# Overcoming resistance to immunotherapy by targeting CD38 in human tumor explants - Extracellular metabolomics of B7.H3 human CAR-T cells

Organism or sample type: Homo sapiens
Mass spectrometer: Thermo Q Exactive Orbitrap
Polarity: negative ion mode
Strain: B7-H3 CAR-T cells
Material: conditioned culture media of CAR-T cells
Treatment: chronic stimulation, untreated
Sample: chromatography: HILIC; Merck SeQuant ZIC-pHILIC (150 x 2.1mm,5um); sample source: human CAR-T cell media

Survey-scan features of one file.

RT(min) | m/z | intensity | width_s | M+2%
11.07 | 165.019 | 4.8e5 | 20 | -
11.07 | 247.045 | 4.6e5 | 10 | -
11.07 | 249.061 | 3.5e5 | 9 | -
11.07 | 335.136 | 3.2e5 | 12 | -
11.07 | 380.063 | 2.6e5 | 10 | -
11.09 | 131.082 | 2.4e6 | 13 | -
11.09 | 425.037 | 1.3e6 | 6 | -
11.09 | 477.068 | 1.1e6 | 10 | -
11.09 | 217.035 | 7.1e5 | 17 | -
11.09 | 769.301 | 4.4e5 | 8 | -
11.09 | 424.041 | 3.3e5 | 6 | -
11.09 | 867.279 | 2.8e5 | 9 | -
11.09 | 117.036 | 2.6e5 | 15 | -
11.09 | 476.072 | 2.5e5 | 10 | -
11.10 | 407.027 | 2.4e6 | 18 | -
11.10 | 671.322 | 7.3e5 | 9 | -
11.10 | 406.031 | 7.0e5 | 10 | -
11.10 | 371.134 | 3.9e5 | 10 | -
11.10 | 439.130 | 3.8e5 | 14 | -
11.10 | 381.047 | 2.7e5 | 17 | -
11.10 | 80.965 | 2.7e5 | 39 | -
11.12 | 392.015 | 9.3e5 | 12 | -
11.12 | 267.107 | 7.6e5 | 12 | -
11.12 | 135.021 | 4.0e5 | 20 | -
11.12 | 275.135 | 2.8e5 | 13 | -
11.12 | 365.016 | 2.5e5 | 13 | -
11.14 | 135.023 | 1.1e6 | 15 | -
11.14 | 469.063 | 5.9e5 | 15 | -
11.14 | 215.114 | 2.7e5 | 12 | -
11.16 | 328.937 | 1.1e6 | 24 | -
11.16 | 641.157 | 1.0e6 | 12 | -
11.16 | 663.138 | 4.6e5 | 9 | -
11.16 | 134.987 | 4.3e5 | 15 | -
11.16 | 207.004 | 3.8e5 | 16 | -
11.16 | 143.107 | 3.3e5 | 331 | -
11.16 | 161.026 | 3.0e5 | 21 | -
11.18 | 135.024 | 2.0e6 | 12 | -
11.18 | 543.178 | 1.9e6 | 9 | -
11.18 | 379.032 | 1.8e6 | 16 | -
11.18 | 135.034 | 1.2e6 | 21 | -
11.18 | 378.036 | 4.5e5 | 17 | -
11.18 | 217.119 | 4.0e5 | 14 | -
11.18 | 135.073 | 3.5e5 | 7 | -
11.18 | 152.986 | 2.9e5 | 14 | -
11.20 | 307.047 | 1.5e6 | 12 | -
11.20 | 145.098 | 1.0e6 | 14 | -
11.20 | 84.009 | 7.9e5 | 177 | -
11.20 | 350.041 | 6.7e5 | 15 | -
11.20 | 294.082 | 2.8e5 | 15 | -
11.20 | 565.161 | 2.6e5 | 13 | -
11.20 | 422.789 | 2.5e5 | 12 | -
11.22 | 437.017 | 1.3e6 | 14 | -
11.22 | 117.019 | 1.3e6 | 31 | -
11.22 | 456.992 | 1.2e6 | 15 | -
11.22 | 279.052 | 1.2e6 | 16 | -
11.22 | 105.757 | 4.0e5 | 13 | -
11.22 | 72.993 | 2.8e5 | 18 | -
11.24 | 306.051 | 3.9e5 | 13 | -
11.24 | 217.976 | 2.6e5 | 13 | -
11.26 | 351.037 | 2.3e6 | 17 | -
11.26 | 228.996 | 1.5e6 | 22 | -
11.26 | 326.973 | 9.4e5 | 21 | -
11.26 | 157.011 | 9.0e5 | 20 | -
11.26 | 289.115 | 8.5e5 | 9 | -
11.26 | 207.024 | 3.6e5 | 18 | -
11.26 | 426.913 | 2.8e5 | 15 | -
11.28 | 99.009 | 5.5e5 | 34 | -
11.28 | 458.999 | 5.1e5 | 10 | -
11.28 | 554.080 | 2.6e5 | 16 | -
11.30 | 338.072 | 1.4e6 | 15 | -
11.30 | 363.067 | 5.4e5 | 13 | -
11.30 | 392.027 | 4.1e5 | 8 | -
11.32 | 390.954 | 8.5e5 | 27 | -
11.32 | 231.109 | 5.7e5 | 13 | -
11.32 | 309.991 | 5.6e5 | 25 | -
11.32 | 219.175 | 3.5e5 | 503 | -
11.32 | 321.046 | 3.4e5 | 13 | -
11.32 | 176.020 | 3.1e5 | 10 | -
11.32 | 417.063 | 2.7e5 | 12 | -
11.34 | 156.030 | 2.2e6 | 14 | -
11.34 | 310.988 | 1.9e6 | 29 | -
11.34 | 178.050 | 1.3e6 | 13 | -
11.34 | 201.135 | 8.4e5 | 15 | -
11.34 | 346.947 | 6.1e5 | 28 | -
11.34 | 273.024 | 4.3e5 | 14 | -
11.34 | 141.019 | 4.1e5 | 41 | -
11.34 | 363.037 | 3.8e5 | 19 | -
11.34 | 97.029 | 3.5e5 | 78 | -
11.34 | 200.020 | 3.4e5 | 15 | -
11.34 | 348.955 | 3.1e5 | 30 | -
11.34 | 238.007 | 3.1e5 | 27 | -
11.35 | 306.939 | 5.0e5 | 21 | -
11.35 | 313.019 | 3.3e5 | 10 | -
11.37 | 388.965 | 1.2e6 | 22 | -
11.37 | 220.976 | 4.5e5 | 12 | -
11.37 | 221.030 | 2.9e5 | 36 | -
11.39 | 239.003 | 1.1e6 | 34 | -
11.41 | 247.045 | 3.4e5 | 12 | -
11.41 | 466.942 | 3.1e5 | 17 | -
11.41 | 123.902 | 2.6e5 | 63 | -
11.43 | 179.019 | 3.4e5 | 14 | -
11.43 | 387.969 | 3.3e5 | 23 | -
11.43 | 467.044 | 2.5e5 | 12 | -
11.45 | 267.035 | 3.8e5 | 10 | -
11.45 | 432.091 | 3.5e5 | 10 | -
11.47 | 201.051 | 9.9e5 | 12 | -
11.47 | 184.985 | 6.2e5 | 17 | -
11.49 | 293.051 | 4.8e5 | 23 | -
11.55 | 260.040 | 2.1e6 | 11 | -
11.55 | 275.088 | 7.6e5 | 11 | -
11.55 | 341.072 | 6.6e5 | 12 | -
11.55 | 275.040 | 5.5e5 | 21 | -
11.55 | 213.003 | 4.0e5 | 15 | -
11.55 | 316.980 | 3.7e5 | 23 | -
11.55 | 263.040 | 2.9e5 | 15 | -
11.55 | 379.050 | 2.7e5 | 13 | -
11.55 | 242.961 | 2.6e5 | 37 | -
11.57 | 219.562 | 2.5e6 | 13 | -
11.57 | 368.059 | 2.4e6 | 11 | 10
11.57 | 455.084 | 2.1e6 | 11 | 5
11.57 | 335.042 | 1.3e6 | 12 | -
11.57 | 204.998 | 9.2e5 | 15 | -
11.57 | 365.081 | 7.8e5 | 12 | -
11.57 | 166.054 | 5.3e5 | 78 | -
11.57 | 580.258 | 3.7e5 | 62 | -
11.59 | 257.030 | 7.9e5 | 12 | -
11.59 | 96.977 | 7.3e5 | 59 | -
11.59 | 454.088 | 6.6e5 | 11 | -
11.59 | 334.046 | 2.8e5 | 13 | -
11.59 | 242.030 | 2.5e5 | 13 | -
11.61 | 245.030 | 8.7e5 | 15 | -
11.63 | 335.006 | 6.4e5 | 9 | -
11.63 | 246.991 | 2.8e5 | 13 | -
11.65 | 302.146 | 1.3e6 | 11 | -
11.65 | 178.982 | 9.0e5 | 11 | -
11.65 | 300.949 | 8.9e5 | 12 | -
11.65 | 235.045 | 6.6e5 | 22 | -
11.65 | 222.972 | 5.5e5 | 12 | -
11.65 | 299.953 | 2.6e5 | 12 | -
11.67 | 149.009 | 2.6e6 | 11 | -
11.67 | 201.004 | 2.5e6 | 12 | -
11.67 | 201.040 | 3.2e5 | 16 | -
11.68 | 139.040 | 7.9e5 | 9 | -
11.70 | 263.051 | 8.5e5 | 11 | -
11.70 | 219.062 | 5.6e5 | 11 | -
11.70 | 246.025 | 2.8e5 | 11 | -
11.70 | 230.996 | 2.5e5 | 13 | -
11.72 | 231.941 | 7.6e5 | 13 | -
11.72 | 309.046 | 2.7e5 | 14 | -
11.74 | 146.046 | 1.3e6 | 11 | -
11.74 | 265.056 | 4.4e5 | 12 | -
11.76 | 190.035 | 3.5e5 | 11 | -
11.76 | 252.924 | 2.6e5 | 30 | -
11.78 | 208.934 | 1.3e6 | 16 | -
11.78 | 210.931 | 5.7e5 | 20 | -
11.78 | 233.030 | 5.3e5 | 15 | -
11.78 | 194.905 | 4.2e5 | 35 | -
11.78 | 286.911 | 3.7e5 | 16 | -
11.78 | 173.957 | 2.8e5 | 31 | -
11.78 | 317.062 | 2.7e5 | 11 | -
11.80 | 172.957 | 2.6e6 | 43 | -
11.80 | 362.084 | 2.3e6 | 15 | -
11.80 | 154.947 | 7.1e5 | 56 | -
11.80 | 232.924 | 6.4e5 | 27 | -
11.80 | 187.024 | 5.8e5 | 15 | -
11.80 | 258.920 | 4.3e5 | 36 | -
11.82 | 305.051 | 3.4e5 | 14 | -
11.84 | 312.007 | 1.2e6 | 11 | -
11.86 | 390.981 | 1.5e6 | 11 | -
11.86 | 389.984 | 3.9e5 | 11 | -
11.86 | 236.023 | 3.3e5 | 8 | -
11.88 | 166.975 | 3.2e5 | 11 | -
11.92 | 262.953 | 7.1e5 | 7 | -
11.92 | 345.057 | 4.8e5 | 12 | -
11.92 | 340.930 | 4.2e5 | 7 | -
11.92 | 204.014 | 2.6e5 | 15 | -
11.94 | 366.927 | 1.8e6 | 14 | -
11.94 | 305.062 | 1.3e6 | 11 | -
11.94 | 308.072 | 5.4e5 | 11 | -
11.94 | 365.930 | 4.1e5 | 14 | -
11.96 | 617.153 | 1.6e6 | 12 | 10
11.96 | 110.970 | 1.5e6 | 6 | -
11.96 | 289.948 | 1.3e6 | 13 | -
11.96 | 263.051 | 7.7e5 | 12 | -
11.96 | 228.920 | 3.5e5 | 13 | -
11.96 | 212.969 | 3.2e5 | 12 | -
11.98 | 219.062 | 6.0e5 | 12 | -
12.00 | 290.946 | 1.3e6 | 11 | 9
12.00 | 186.964 | 5.3e5 | 12 | -
12.00 | 192.961 | 3.6e5 | 13 | -
12.00 | 424.919 | 3.0e5 | 8 | -
12.02 | 200.965 | 2.7e6 | 11 | -
12.02 | 209.975 | 2.5e6 | 13 | -
12.02 | 148.954 | 1.9e6 | 8 | -
12.02 | 110.970 | 1.8e6 | 5 | -
12.02 | 298.916 | 1.4e6 | 8 | -
12.02 | 132.995 | 1.3e6 | 9 | -
12.02 | 312.942 | 7.8e5 | 9 | -
12.02 | 198.954 | 7.7e5 | 56 | -
12.02 | 128.968 | 7.5e5 | 9 | 14
